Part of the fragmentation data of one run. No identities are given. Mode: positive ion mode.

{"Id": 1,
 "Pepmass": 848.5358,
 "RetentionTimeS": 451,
 "MZ": [115.0766, 129.0923, 147.0992, 211.1375, 229.1428, 261.1648, 262.1764, 275.1858, 343.2063, 374.3003, 375.2419, 392.3117, 457.2768, 481.3531, 489.3076, 571.3531, 603.3711, 699.4441, 718.4458, 831.5154, 832.5131, 848.5321],
 "RelativeIntensity": [100, 35, 51, 36, 31, 20, 40, 28, 23, 40, 21, 61, 37, 32, 55, 32, 24, 23, 24, 26, 26, 83]}

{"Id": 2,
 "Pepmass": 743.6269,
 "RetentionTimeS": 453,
 "MZ": [374.3021, 375.3040, 376.3180, 392.3149],
 "RelativeIntensity": [100, 28, 5, 16]}

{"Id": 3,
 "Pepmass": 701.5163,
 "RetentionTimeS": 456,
 "MZ": [374.3061, 375.3065, 392.3132, 701.5168],
 "RelativeIntensity": [3, 3, 3, 100]}

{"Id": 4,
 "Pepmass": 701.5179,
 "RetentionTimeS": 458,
 "MZ": [392.3136, 669.4832, 701.5175],
 "RelativeIntensity": [1, 1, 100]}

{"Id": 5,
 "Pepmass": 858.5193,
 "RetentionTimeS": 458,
 "MZ": [323.2041, 607.3784, 652.3560, 689.4133, 690.4197, 728.4536, 755.4548, 756.4642, 773.4625, 774.4709, 854.4960, 855.5029, 858.5192],
 "RelativeIntensity": [6, 6, 8, 9, 12, 5, 8, 10, 16, 11, 11, 6, 100]}

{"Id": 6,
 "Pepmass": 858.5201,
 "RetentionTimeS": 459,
 "MZ": [374.3062, 447.2562, 533.3359, 547.3740, 689.4152, 690.4119, 755.4600, 756.4624, 757.4611, 773.4580, 774.4667, 802.4974, 819.5397, 840.5192, 854.5031, 855.4979, 858.5211],
 "RelativeIntensity": [9, 8, 4, 3, 7, 8, 7, 8, 3, 5, 8, 5, 4, 5, 10, 4, 100]}

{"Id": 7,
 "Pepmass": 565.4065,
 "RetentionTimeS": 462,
 "MZ": [535.3936, 565.4064],
 "RelativeIntensity": [8, 100]}

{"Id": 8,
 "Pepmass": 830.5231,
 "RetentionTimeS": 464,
 "MZ": [115.0752, 262.1757, 449.2465, 463.3291, 704.3763, 711.4657, 712.4662, 768.5240, 809.5499, 830.5226],
 "RelativeIntensity": [5, 5, 9, 5, 7, 8, 6, 7, 6, 100]}

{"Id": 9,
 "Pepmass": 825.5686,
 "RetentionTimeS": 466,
 "MZ": [194.1139, 212.1289, 228.1582, 292.1901, 297.2155, 298.2196, 325.2128, 326.2117, 327.2254, 347.1846, 438.2963, 439.2993, 704.3788, 711.4677, 729.4805, 786.4920, 808.5423, 809.5435, 810.5262],
 "RelativeIntensity": [7, 13, 21, 7, 55, 11, 37, 16, 8, 7, 96, 21, 10, 18, 8, 11, 100, 53, 14]}

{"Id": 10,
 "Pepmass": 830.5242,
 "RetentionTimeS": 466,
 "MZ": [228.1616, 439.3006, 448.2405, 585.3239, 616.3958, 617.3915, 704.3837, 705.3856, 711.4662, 712.4713, 713.4644, 729.4891, 768.5241, 769.5238, 770.5195, 786.4957, 787.5015, 809.5483, 810.5508, 812.5107, 813.5102, 830.5237],
 "RelativeIntensity": [1, 1, 2, 3, 1, 1, 5, 2, 6, 3, 1, 1, 3, 2, 1, 1, 1, 1, 2, 2, 2, 100]}

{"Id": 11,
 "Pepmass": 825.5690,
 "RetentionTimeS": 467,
 "MZ": [194.1141, 212.1271, 228.1594, 262.1782, 297.1800, 297.2179, 298.2206, 325.2120, 392.3180, 438.2980, 439.2938, 448.2445, 472.3405, 473.3466, 616.3862, 704.3942, 711.4657, 808.5427, 808.6230, 809.5405, 810.5446, 812.4996],
 "RelativeIntensity": [10, 17, 25, 8, 7, 62, 17, 63, 11, 75, 22, 12, 15, 9, 7, 12, 14, 100, 8, 47, 18, 11]}

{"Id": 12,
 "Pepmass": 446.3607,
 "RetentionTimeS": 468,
 "MZ": [443.3578, 446.3616],
 "RelativeIntensity": [5, 100]}

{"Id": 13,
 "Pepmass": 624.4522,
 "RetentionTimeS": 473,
 "MZ": [319.1628, 477.9951, 540.0140, 591.4258, 593.4441, 621.3542, 621.4625, 622.0307, 624.4551],
 "RelativeIntensity": [15, 16, 12, 14, 16, 12, 11, 83, 100]}

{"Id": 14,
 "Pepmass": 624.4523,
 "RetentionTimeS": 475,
 "MZ": [287.9444, 347.2655, 369.2332, 369.2921, 413.9709, 455.9836, 475.9886, 539.9948, 593.4335, 594.4440, 622.0309, 624.4539],
 "RelativeIntensity": [6, 9, 6, 9, 7, 7, 6, 8, 16, 13, 56, 100]}

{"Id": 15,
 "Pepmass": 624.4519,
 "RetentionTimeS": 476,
 "MZ": [347.2596, 369.2384, 393.9687, 455.9779, 475.9941, 477.9843, 539.9967, 558.0229, 593.4370, 622.0283, 624.4506],
 "RelativeIntensity": [16, 15, 9, 10, 9, 10, 11, 8, 13, 63, 100]}

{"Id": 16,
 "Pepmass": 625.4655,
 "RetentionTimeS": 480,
 "MZ": [255.1002, 269.9372, 297.0705, 540.0101, 622.0298, 623.0292, 623.1348, 623.2332, 623.2941, 623.4511, 625.4656],
 "RelativeIntensity": [1, 1, 1, 1, 4, 3, 2, 1, 2, 7, 100]}

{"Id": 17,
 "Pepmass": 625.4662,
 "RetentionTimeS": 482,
 "MZ": [273.1814, 445.3606, 615.4180, 622.0315, 623.0335, 623.4399, 625.4661],
 "RelativeIntensity": [1, 1, 1, 1, 2, 2, 100]}

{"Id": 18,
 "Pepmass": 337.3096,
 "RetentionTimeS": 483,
 "MZ": [265.2522, 337.3097],
 "RelativeIntensity": [16, 100]}

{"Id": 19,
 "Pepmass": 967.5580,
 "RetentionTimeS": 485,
 "MZ": [115.0752, 963.6024, 967.5549],
 "RelativeIntensity": [3, 3, 100]}

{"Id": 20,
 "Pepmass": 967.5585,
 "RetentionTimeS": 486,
 "MZ": [115.0804, 129.0905, 221.1397, 962.6058, 967.5612],
 "RelativeIntensity": [4, 2, 2, 3, 100]}

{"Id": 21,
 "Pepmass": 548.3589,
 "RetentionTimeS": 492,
 "MZ": [105.0323, 149.0593, 150.0634, 233.1921, 419.2130, 548.3542],
 "RelativeIntensity": [9, 100, 10, 6, 4, 34]}

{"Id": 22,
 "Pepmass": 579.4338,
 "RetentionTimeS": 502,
 "MZ": [301.2119, 302.2148, 303.2165, 325.2113, 327.2304, 579.4316],
 "RelativeIntensity": [100, 22, 5, 7, 6, 85]}

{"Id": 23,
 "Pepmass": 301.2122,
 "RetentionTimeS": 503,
 "MZ": [96.0873, 97.1031, 109.0999, 137.1326, 166.1712, 221.2265, 222.2300, 223.2387, 240.2365, 257.2468, 258.2503, 259.2538, 276.2645, 301.2114],
 "RelativeIntensity": [1, 2, 3, 1, 3, 5, 10, 1, 3, 5, 15, 2, 3, 100]}

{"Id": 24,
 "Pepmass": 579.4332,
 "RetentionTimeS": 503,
 "MZ": [301.2113, 302.2142, 325.2117, 579.4344],
 "RelativeIntensity": [100, 22, 8, 61]}

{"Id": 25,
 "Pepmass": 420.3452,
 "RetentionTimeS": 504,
 "MZ": [136.0751, 149.0213, 164.1056, 192.1024, 206.1481, 220.1664, 246.1894, 248.1971, 249.2081, 250.2101, 264.1953, 278.2087, 279.2114, 290.2089, 291.2124, 304.2248, 318.2379, 370.3118, 390.3379, 402.3326, 403.3392, 420.3441],
 "RelativeIntensity": [3, 5, 9, 6, 8, 5, 6, 4, 13, 6, 8, 11, 7, 87, 17, 9, 4, 5, 7, 20, 7, 100]}

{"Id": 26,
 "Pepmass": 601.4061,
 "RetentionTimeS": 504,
 "MZ": [160.0774, 195.0001, 222.1569, 247.1283, 263.1257, 301.2109, 302.2148, 325.2084, 343.2235, 598.3514, 601.4077],
 "RelativeIntensity": [7, 5, 6, 4, 5, 100, 40, 7, 9, 5, 19]}

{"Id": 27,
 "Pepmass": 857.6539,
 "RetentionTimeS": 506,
 "MZ": [301.2120, 302.2168, 442.3281, 579.4273, 854.5062, 855.6583, 857.6552],
 "RelativeIntensity": [100, 21, 5, 5, 4, 8, 32]}

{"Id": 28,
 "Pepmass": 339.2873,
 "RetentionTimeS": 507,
 "MZ": [332.2148, 337.1029, 339.2875],
 "RelativeIntensity": [4, 35, 100]}

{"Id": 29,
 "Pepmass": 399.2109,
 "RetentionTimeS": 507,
 "MZ": [173.0996, 191.1108, 296.2985, 339.2924, 374.1954, 381.3134, 381.3562, 399.2104],
 "RelativeIntensity": [3, 3, 4, 3, 4, 3, 4, 100]}

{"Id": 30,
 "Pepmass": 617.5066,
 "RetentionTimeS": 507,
 "MZ": [301.1713, 301.2108, 302.2132, 303.1552, 319.2184, 337.1042, 338.1166, 339.2849, 340.2894, 361.2672, 615.4535],
 "RelativeIntensity": [5, 100, 18, 6, 7, 22, 6, 30, 12, 6, 6]}

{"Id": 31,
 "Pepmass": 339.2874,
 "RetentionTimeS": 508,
 "MZ": [301.2097, 313.2045, 331.2151, 337.1040, 337.1699, 337.2361, 339.2867],
 "RelativeIntensity": [11, 6, 5, 21, 7, 7, 100]}

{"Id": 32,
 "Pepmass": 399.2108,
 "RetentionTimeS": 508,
 "MZ": [296.2973, 369.2031, 399.2098],
 "RelativeIntensity": [4, 6, 100]}

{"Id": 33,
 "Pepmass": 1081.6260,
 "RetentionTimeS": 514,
 "MZ": [115.0742, 233.1116, 301.2129, 840.6529, 1081.6237],
 "RelativeIntensity": [9, 6, 5, 4, 100]}

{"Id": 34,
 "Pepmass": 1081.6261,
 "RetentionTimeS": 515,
 "MZ": [135.0766, 301.2153, 840.6490, 1081.6245],
 "RelativeIntensity": [6, 7, 5, 100]}

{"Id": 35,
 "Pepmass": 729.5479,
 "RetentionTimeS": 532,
 "MZ": [133.0959, 456.3435, 729.5464],
 "RelativeIntensity": [4, 2, 100]}

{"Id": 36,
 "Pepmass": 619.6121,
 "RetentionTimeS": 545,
 "MZ": [107.0846, 109.1000, 125.0948, 223.2059, 275.2729, 276.2755, 293.2818, 310.3108, 311.3131, 455.9879],
 "RelativeIntensity": [7, 5, 4, 4, 7, 4, 9, 100, 41, 4]}

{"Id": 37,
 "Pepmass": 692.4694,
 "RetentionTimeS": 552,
 "MZ": [159.0812, 200.1637, 201.1645, 381.3345, 385.2329, 672.4865, 673.4810, 689.5005, 692.4696],
 "RelativeIntensity": [5, 12, 7, 3, 13, 7, 5, 3, 100]}

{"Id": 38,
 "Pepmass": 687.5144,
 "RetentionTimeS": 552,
 "MZ": [156.1402, 200.1648, 201.1681, 670.4897, 671.4865, 687.5161],
 "RelativeIntensity": [6, 100, 15, 18, 12, 24]}

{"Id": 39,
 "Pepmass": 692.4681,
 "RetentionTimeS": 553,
 "MZ": [145.1022, 200.1629, 201.1660, 385.2287, 386.2340, 689.5109, 690.5163, 692.4666],
 "RelativeIntensity": [4, 12, 11, 13, 4, 4, 7, 100]}

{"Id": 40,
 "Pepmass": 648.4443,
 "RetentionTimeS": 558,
 "MZ": [200.1635, 201.1713, 224.1265, 310.3018, 336.3248, 337.3220, 338.1076, 392.2486, 398.2585, 536.3256, 628.4771, 629.4854, 645.4399, 645.5015, 646.4583, 648.4442],
 "RelativeIntensity": [5, 3, 2, 2, 4, 2, 3, 2, 2, 3, 3, 2, 2, 2, 3, 100]}

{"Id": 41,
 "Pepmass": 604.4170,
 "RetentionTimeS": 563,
 "MZ": [135.0815, 208.1297, 238.1410, 253.1448, 266.1677, 285.1571, 321.2002, 370.2358, 601.4991, 604.4185],
 "RelativeIntensity": [2, 2, 2, 2, 3, 4, 3, 2, 2, 100]}

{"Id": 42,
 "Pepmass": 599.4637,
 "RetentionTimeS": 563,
 "MZ": [144.1005, 156.1384, 200.1635, 201.1667, 240.0768, 277.1767, 582.4338, 583.4337],
 "RelativeIntensity": [15, 8, 100, 5, 8, 12, 28, 25]}

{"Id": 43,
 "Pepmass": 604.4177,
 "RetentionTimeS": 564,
 "MZ": [108.0784, 151.1338, 200.1608, 266.1741, 267.1779, 285.1494, 339.2127, 431.2725, 493.2923, 601.4097, 601.4873, 602.4853, 604.4186],
 "RelativeIntensity": [2, 3, 2, 3, 3, 4, 2, 2, 2, 4, 3, 3, 100]}

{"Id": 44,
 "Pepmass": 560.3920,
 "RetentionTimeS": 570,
 "MZ": [151.1336, 201.1743, 331.1857, 560.3903],
 "RelativeIntensity": [10, 5, 5, 100]}

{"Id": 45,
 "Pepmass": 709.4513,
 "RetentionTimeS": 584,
 "MZ": [160.0782, 173.1201, 216.1409, 217.1448, 218.1384, 219.1396, 493.3134, 494.3158, 495.3170, 519.3292, 520.3311, 521.3395, 648.4443, 709.4526],
 "RelativeIntensity": [2, 2, 20, 9, 16, 3, 55, 23, 4, 36, 10, 4, 3, 100]}

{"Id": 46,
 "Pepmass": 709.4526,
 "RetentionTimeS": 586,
 "MZ": [216.1414, 217.1432, 218.1382, 219.1417, 493.3142, 494.3181, 495.3174, 519.3302, 520.3324, 521.3367, 707.4789, 709.4511],
 "RelativeIntensity": [11, 9, 13, 5, 68, 19, 3, 54, 19, 5, 3, 100]}

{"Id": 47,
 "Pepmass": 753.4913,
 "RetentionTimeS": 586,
 "MZ": [219.1723, 220.1772, 305.2109, 309.2774, 361.3053, 749.5339, 750.5389, 753.4918],
 "RelativeIntensity": [15, 11, 3, 6, 5, 9, 8, 100]}

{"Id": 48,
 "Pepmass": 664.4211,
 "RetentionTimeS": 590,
 "MZ": [207.0941, 216.1414, 217.1455, 218.1362, 219.1423, 273.2237, 304.2690, 409.2516, 449.2866, 449.3698, 450.2903, 451.2940, 475.3030, 475.3652, 476.3079, 604.4206, 662.4920, 664.4204],
 "RelativeIntensity": [2, 12, 9, 12, 2, 2, 2, 2, 42, 2, 17, 4, 31, 2, 5, 3, 2, 100]}

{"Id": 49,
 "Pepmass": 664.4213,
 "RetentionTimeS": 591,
 "MZ": [216.1413, 217.1431, 218.1384, 219.1419, 271.1488, 301.2098, 449.2878, 449.3875, 450.2912, 451.2933, 475.3013, 476.3068, 604.4113, 661.4714, 664.4222],
 "RelativeIntensity": [14, 8, 14, 3, 2, 2, 40, 2, 7, 2, 29, 8, 3, 2, 100]}

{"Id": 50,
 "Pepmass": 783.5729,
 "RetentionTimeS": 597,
 "MZ": [301.1390, 393.2982, 394.2994, 413.2659, 414.2702, 415.2697],
 "RelativeIntensity": [5, 100, 31, 43, 13, 4]}

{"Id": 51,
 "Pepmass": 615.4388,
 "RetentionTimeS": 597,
 "MZ": [160.0829, 172.1031, 216.1415, 217.1431, 218.1384, 226.1022, 249.1046, 413.2682],
 "RelativeIntensity": [5, 5, 100, 33, 6, 5, 9, 8]}

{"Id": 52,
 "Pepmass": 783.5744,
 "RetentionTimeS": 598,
 "MZ": [301.1390, 393.2981, 394.3008, 413.2658, 414.2684],
 "RelativeIntensity": [7, 100, 31, 55, 18]}

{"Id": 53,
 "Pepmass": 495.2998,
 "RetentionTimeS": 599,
 "MZ": [272.2558, 413.2666, 414.2682, 415.2682, 492.5469, 493.3668, 495.2995],
 "RelativeIntensity": [3, 8, 12, 10, 4, 3, 100]}

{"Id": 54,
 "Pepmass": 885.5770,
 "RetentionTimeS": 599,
 "MZ": [413.2647, 414.2688, 495.2993, 496.3012, 497.3044, 885.5791],
 "RelativeIntensity": [33, 9, 100, 34, 9, 6]}

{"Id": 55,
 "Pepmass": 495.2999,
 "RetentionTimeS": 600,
 "MZ": [272.2576, 413.2676, 414.2683, 415.2661, 495.3004],
 "RelativeIntensity": [9, 12, 20, 8, 100]}

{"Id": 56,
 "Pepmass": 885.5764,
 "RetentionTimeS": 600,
 "MZ": [413.2648, 414.2715, 451.3767, 453.3716, 495.2987, 496.3055, 497.3096, 499.3185, 885.5655],
 "RelativeIntensity": [41, 13, 7, 21, 100, 31, 6, 6, 6]}

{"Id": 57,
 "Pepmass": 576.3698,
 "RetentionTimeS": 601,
 "MZ": [216.1434, 216.9827, 218.1365, 361.2374, 362.2407, 387.2508, 388.2531, 495.3064, 496.3125, 573.4105, 574.4214, 576.3684],
 "RelativeIntensity": [9, 3, 5, 33, 10, 15, 7, 4, 4, 5, 4, 100]}

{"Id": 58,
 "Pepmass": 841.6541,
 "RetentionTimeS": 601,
 "MZ": [155.1093, 171.0103, 189.0114, 299.1382, 301.1410, 343.1721, 413.2654, 414.2701, 451.3792, 452.3783, 453.3828, 839.5777],
 "RelativeIntensity": [5, 5, 6, 8, 14, 7, 100, 39, 49, 18, 6, 8]}

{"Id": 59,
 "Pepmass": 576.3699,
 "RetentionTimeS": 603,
 "MZ": [172.0947, 240.0821, 249.1079, 361.2363, 362.2394, 387.2502, 573.4118, 574.4088, 576.3676],
 "RelativeIntensity": [7, 15, 7, 34, 16, 24, 7, 9, 100]}

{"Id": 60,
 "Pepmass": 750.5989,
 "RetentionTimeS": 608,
 "MZ": [189.0141, 301.1408, 413.2654, 414.2698],
 "RelativeIntensity": [5, 15, 100, 23]}

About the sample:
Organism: Cyanobacteria
MS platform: maXis
Data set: Cyanobacteria Plate 32 33 34
